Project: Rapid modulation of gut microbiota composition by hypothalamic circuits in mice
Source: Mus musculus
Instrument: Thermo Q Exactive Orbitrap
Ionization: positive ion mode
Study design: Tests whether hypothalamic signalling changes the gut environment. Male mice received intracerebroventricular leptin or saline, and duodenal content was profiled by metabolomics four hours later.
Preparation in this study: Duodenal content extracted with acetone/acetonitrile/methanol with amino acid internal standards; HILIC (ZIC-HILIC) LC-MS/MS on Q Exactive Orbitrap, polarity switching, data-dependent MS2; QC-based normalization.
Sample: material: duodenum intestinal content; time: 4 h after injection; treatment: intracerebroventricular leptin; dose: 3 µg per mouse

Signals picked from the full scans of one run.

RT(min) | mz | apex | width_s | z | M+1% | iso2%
5.17 | 243.1702 | 1.9e5 | 16 | - | - | -
5.17 | 170.0671 | 9.5e4 | 13 | - | - | -
5.17 | 176.1181 | 9.2e4 | 29 | - | - | -
5.23 | 130.1590 | 1.4e6 | 42 | - | - | -
5.23 | 118.0862 | 1.3e6 | 85 | - | - | -
5.23 | 685.3576 | 7.1e5 | 13 | 1 | 34 | -
5.23 | 84.0574 | 6.9e5 | 58 | - | - | -
5.23 | 412.3415 | 6.3e5 | 13 | - | - | -
5.23 | 146.1539 | 5.7e5 | 16 | - | - | -
5.23 | 668.3308 | 4.2e5 | 16 | 1 | 31 | -
5.23 | 85.0257 | 3.0e5 | 16 | - | - | -
5.23 | 185.1072 | 2.8e5 | 13 | - | - | -
5.23 | 257.1128 | 1.9e5 | 20 | - | - | -
5.23 | 190.1072 | 1.6e5 | 13 | - | - | -
5.23 | 412.3062 | 1.4e5 | 10 | - | - | -
5.23 | 432.2798 | 1.1e5 | 114 | - | - | -
5.23 | 85.0241 | 1.1e5 | 16 | - | - | -
5.23 | 189.0692 | 1.0e5 | 29 | - | - | -
5.23 | 60.0793 | 8.7e4 | 19 | - | - | -
5.23 | 81.0423 | 8.6e4 | 23 | - | - | -
5.23 | 287.3134 | 7.8e4 | 13 | - | - | -
5.23 | 267.1718 | 6.3e4 | 39 | - | - | -
5.23 | 111.0917 | 5.5e4 | 68 | - | - | -
5.23 | 409.3134 | 4.7e4 | 45 | - | - | -
5.23 | 131.0814 | 4.6e4 | 13 | - | - | -
5.23 | 156.0720 | 4.2e4 | 71 | - | - | -
5.23 | 171.1126 | 3.8e4 | 23 | - | - | -
5.28 | 85.0275 | 7.9e5 | 16 | - | - | -
5.28 | 410.2894 | 6.5e5 | 10 | - | - | -
5.28 | 420.3101 | 5.2e5 | 13 | - | - | -
5.28 | 384.3109 | 4.2e5 | 13 | 1 | 25 | -
5.28 | 60.0810 | 3.6e5 | 42 | - | - | -
5.28 | 663.3339 | 2.9e5 | 32 | 1 | 34 | 11
5.28 | 286.3102 | 2.3e5 | 16 | - | - | -
5.28 | 210.1235 | 1.9e5 | 16 | - | - | -
5.28 | 92.0024 | 1.7e5 | 26 | - | - | -
5.28 | 434.2031 | 1.6e5 | 19 | - | - | -
5.28 | 175.0712 | 9.8e4 | 19 | - | - | -
5.28 | 476.3058 | 8.2e4 | 84 | - | - | -
5.28 | 242.0115 | 5.2e4 | 36 | - | - | -
5.28 | 226.1647 | 4.1e4 | 52 | - | - | -
5.33 | 392.2790 | 9.4e5 | 13 | - | - | -
5.33 | 470.3471 | 7.1e5 | 10 | - | - | -
5.33 | 196.1695 | 4.5e5 | 16 | 1 | 11 | -
5.33 | 83.0803 | 2.6e5 | 39 | - | - | -
5.33 | 179.0637 | 9.8e4 | 26 | - | - | -
5.33 | 284.2942 | 9.0e4 | 13 | - | - | -
5.33 | 69.0681 | 8.1e4 | 16 | - | - | -
5.33 | 137.1073 | 7.2e4 | 26 | - | - | -
5.33 | 209.1383 | 5.6e4 | 32 | - | - | -
5.33 | 105.9534 | 4.5e4 | 58 | - | - | -
5.33 | 162.1488 | 4.1e4 | 19 | - | - | -
5.39 | 358.2947 | 7.2e5 | 16 | 1 | 26 | -
5.39 | 319.2013 | 4.6e5 | 13 | - | - | -
5.39 | 384.2739 | 1.7e5 | 16 | - | - | -
5.39 | 125.1154 | 9.1e4 | 13 | - | - | -
5.39 | 108.0807 | 4.9e4 | 62 | - | - | -
5.39 | 264.1260 | 4.3e4 | 16 | - | - | -
5.39 | 232.1178 | 3.6e4 | 26 | - | - | -
5.44 | 180.1017 | 1.4e6 | 13 | 1 | 9 | -
5.44 | 130.0862 | 1.4e6 | 26 | - | - | -
5.44 | 200.1644 | 1.1e6 | 23 | 1 | 12 | -
5.44 | 74.0964 | 8.9e5 | 36 | - | - | -
5.44 | 356.2791 | 8.1e5 | 16 | 1 | 25 | -
5.44 | 366.2634 | 6.4e5 | 16 | 1 | 24 | -
5.44 | 253.0927 | 2.9e5 | 16 | - | - | -
5.44 | 444.3316 | 2.5e5 | 13 | - | - | -
5.44 | 120.0807 | 2.3e5 | 16 | - | - | -
5.44 | 442.3156 | 2.1e5 | 13 | - | - | -
5.44 | 390.3210 | 2.0e5 | 19 | - | - | -
5.44 | 357.2128 | 1.2e5 | 36 | - | - | -
5.44 | 222.1851 | 9.5e4 | 19 | - | - | -
5.44 | 354.2634 | 9.3e4 | 23 | - | - | -
5.44 | 294.2271 | 6.1e4 | 65 | - | - | -
5.44 | 125.1073 | 5.6e4 | 19 | - | - | -
5.44 | 100.1120 | 5.3e4 | 32 | - | - | -
5.44 | 128.1433 | 5.1e4 | 29 | - | - | -
5.44 | 502.4976 | 3.7e4 | 59 | - | - | -
5.44 | 442.3520 | 3.5e4 | 29 | - | - | -
5.44 | 110.0544 | 3.5e4 | 36 | - | - | -
5.50 | 84.0807 | 1.6e6 | 68 | - | - | -
5.50 | 100.0756 | 1.1e6 | 36 | - | - | -
5.50 | 116.0706 | 7.5e5 | 39 | - | - | -
5.50 | 170.1174 | 4.3e5 | 16 | - | - | -
5.50 | 240.1955 | 3.0e5 | 13 | - | - | -
5.50 | 328.2478 | 1.6e5 | 29 | 1 | 21 | -
5.50 | 207.0877 | 1.0e5 | 32 | - | - | -
5.50 | 866.6257 | 8.2e4 | 13 | - | - | -
5.50 | 358.2700 | 6.9e4 | 16 | - | - | -
5.50 | 328.1386 | 6.3e4 | 16 | - | - | -
5.50 | 570.3238 | 4.8e4 | 13 | - | - | -
5.50 | 470.2606 | 4.6e4 | 16 | - | - | -
5.50 | 188.0739 | 4.0e4 | 39 | - | - | -
5.50 | 545.2552 | 3.7e4 | 13 | - | - | -
5.55 | 114.0913 | 5.5e5 | 45 | 1 | 7 | -
5.55 | 142.0863 | 4.5e5 | 13 | - | - | -
5.55 | 438.3210 | 3.8e5 | 19 | 1 | 28 | -
5.55 | 299.2325 | 3.3e5 | 16 | 1 | 20 | -
5.55 | 154.1226 | 3.2e5 | 13 | - | - | -
5.55 | 382.2581 | 3.0e5 | 16 | 1 | 25 | -
5.55 | 83.0402 | 2.6e5 | 55 | - | - | -
5.55 | 159.1239 | 1.2e5 | 23 | - | - | -
5.55 | 210.0915 | 5.2e4 | 29 | - | - | -
5.55 | 769.3632 | 4.3e4 | 19 | - | - | -
5.55 | 202.1801 | 3.8e4 | 29 | - | - | -
5.55 | 143.1179 | 3.7e4 | 23 | - | - | -
5.60 | 245.1857 | 1.2e6 | 16 | 1 | 13 | -
5.60 | 330.2635 | 4.4e5 | 16 | 1 | 17 | -
5.60 | 472.2764 | 2.7e5 | 16 | 1 | 20 | -
5.60 | 414.2845 | 2.3e5 | 16 | 1 | 25 | -
5.60 | 340.2478 | 1.6e5 | 26 | 1 | 23 | -
5.60 | 371.2283 | 6.5e4 | 16 | - | - | -
5.60 | 222.1487 | 4.4e4 | 32 | - | - | -
5.60 | 534.3615 | 4.4e4 | 23 | - | - | -
5.60 | 533.3912 | 4.0e4 | 23 | - | - | -
5.60 | 148.0967 | 3.6e4 | 128 | - | - | -
5.66 | 150.0913 | 6.9e5 | 13 | - | - | -
5.66 | 83.0578 | 4.0e5 | 13 | - | - | -
5.66 | 498.3239 | 2.0e5 | 19 | 1 | 30 | -
5.66 | 139.1117 | 7.1e4 | 16 | - | - | -
5.66 | 436.3056 | 5.3e4 | 29 | - | - | -
5.66 | 333.1224 | 3.9e4 | 13 | - | - | -
5.71 | 271.0921 | 1.4e5 | 13 | - | - | -
5.71 | 158.1175 | 1.1e5 | 13 | - | - | -
5.71 | 398.2896 | 8.3e4 | 19 | - | - | -
5.71 | 298.1758 | 6.2e4 | 13 | - | - | -
5.71 | 196.1332 | 6.0e4 | 13 | - | - | -
5.71 | 219.0973 | 4.7e4 | 13 | - | - | -
5.71 | 123.0916 | 4.6e4 | 23 | - | - | -
5.76 | 151.0614 | 1.7e6 | 23 | - | - | -
5.76 | 316.2478 | 1.4e6 | 19 | 1 | 18 | -
5.76 | 103.1310 | 2.1e5 | 13 | - | - | -
5.76 | 842.6255 | 1.3e5 | 19 | 1 | 41 | -
5.76 | 277.1578 | 1.1e5 | 13 | - | - | -
5.76 | 279.1702 | 5.3e4 | 23 | - | - | -
5.76 | 387.2232 | 4.7e4 | 32 | - | - | -
5.76 | 86.0235 | 3.9e4 | 121 | - | - | -
5.76 | 576.3298 | 3.6e4 | 16 | - | - | -
5.82 | 480.2771 | 1.1e6 | 36 | 1 | 25 | 3
5.82 | 498.2881 | 8.7e5 | 39 | 1 | 27 | -
5.82 | 492.1860 | 4.7e5 | 13 | - | - | -
5.82 | 190.0497 | 3.3e5 | 16 | - | - | -
5.82 | 410.1044 | 2.3e5 | 13 | - | - | -
5.82 | 251.0693 | 2.0e5 | 13 | - | - | -
5.82 | 462.2663 | 1.4e5 | 49 | - | - | -
5.82 | 130.1226 | 1.3e5 | 13 | - | - | -
5.82 | 497.2240 | 9.4e4 | 13 | - | - | -
5.82 | 228.1592 | 8.6e4 | 23 | - | - | -
5.82 | 133.3296 | 8.1e4 | 32 | - | - | -
5.82 | 145.0971 | 6.3e4 | 16 | - | - | -
5.82 | 721.3388 | 5.3e4 | 26 | - | - | -
5.82 | 190.0973 | 5.2e4 | 13 | - | - | -
5.82 | 294.1544 | 4.6e4 | 26 | - | - | -
5.82 | 519.2970 | 4.5e4 | 23 | - | - | -
5.87 | 593.3329 | 5.1e5 | 13 | 1 | 33 | -
5.87 | 174.1488 | 4.0e5 | 13 | - | - | -
5.87 | 264.1591 | 3.1e5 | 13 | - | - | -
5.87 | 114.1277 | 1.9e5 | 13 | - | - | -
5.87 | 114.1107 | 1.7e5 | 10 | - | - | -
5.87 | 591.3169 | 1.3e5 | 16 | - | - | -
5.87 | 81.0422 | 9.0e4 | 49 | - | - | -
5.87 | 206.1173 | 7.6e4 | 13 | - | - | -
5.87 | 260.1240 | 3.7e4 | 13 | - | - | -
5.93 | 116.1070 | 7.0e5 | 13 | - | - | -
5.93 | 156.1382 | 3.6e5 | 16 | - | - | -
5.93 | 83.0810 | 1.8e5 | 29 | - | - | -
5.93 | 231.1701 | 1.4e5 | 26 | - | - | -
5.93 | 575.3720 | 5.6e4 | 23 | - | - | -
5.93 | 771.3786 | 5.6e4 | 13 | - | - | -
5.93 | 126.0208 | 3.3e4 | 26 | - | - | -
5.98 | 149.1073 | 2.0e5 | 20 | - | - | -
5.98 | 80.0369 | 3.8e4 | 69 | - | - | -
6.04 | 529.2941 | 8.8e5 | 13 | 1 | 28 | -
6.04 | 654.3816 | 5.8e5 | 13 | 1 | 29 | -
6.04 | 129.1103 | 5.7e5 | 13 | - | - | -
6.04 | 88.1120 | 3.7e5 | 13 | - | - | -
6.04 | 124.0869 | 2.4e5 | 13 | - | - | -
6.04 | 83.0801 | 1.8e5 | 23 | - | - | -
6.04 | 227.1388 | 7.8e4 | 20 | - | - | -
6.04 | 210.0552 | 7.0e4 | 33 | - | - | -
6.04 | 377.1455 | 7.0e4 | 13 | - | - | -
6.04 | 167.1178 | 5.8e4 | 52 | - | - | -
6.04 | 182.0811 | 4.1e4 | 55 | - | - | -
6.04 | 96.0443 | 3.9e4 | 20 | - | - | -
6.04 | 186.1489 | 3.9e4 | 16 | - | - | -
6.04 | 274.1105 | 3.7e4 | 13 | - | - | -
6.04 | 263.1389 | 3.7e4 | 42 | - | - | -
6.09 | 314.2322 | 1.5e6 | 17 | 1 | 19 | -
6.09 | 206.0481 | 1.3e6 | 43 | 1 | 6 | 5
6.09 | 74.0965 | 9.1e5 | 49 | - | - | -
6.09 | 158.1539 | 5.8e5 | 17 | - | - | -
6.09 | 412.3055 | 2.9e5 | 16 | 1 | 27 | -
6.09 | 229.1545 | 2.7e5 | 40 | 1 | 18 | -
6.09 | 88.0757 | 2.2e5 | 26 | - | - | -
6.09 | 145.1335 | 2.2e5 | 17 | - | - | -
6.09 | 373.2077 | 2.1e5 | 13 | - | - | -
6.09 | 456.2448 | 1.3e5 | 13 | - | - | -
6.09 | 322.1758 | 1.2e5 | 13 | - | - | -
6.09 | 182.9851 | 9.6e4 | 46 | - | - | -
6.09 | 141.1134 | 8.4e4 | 20 | - | - | -
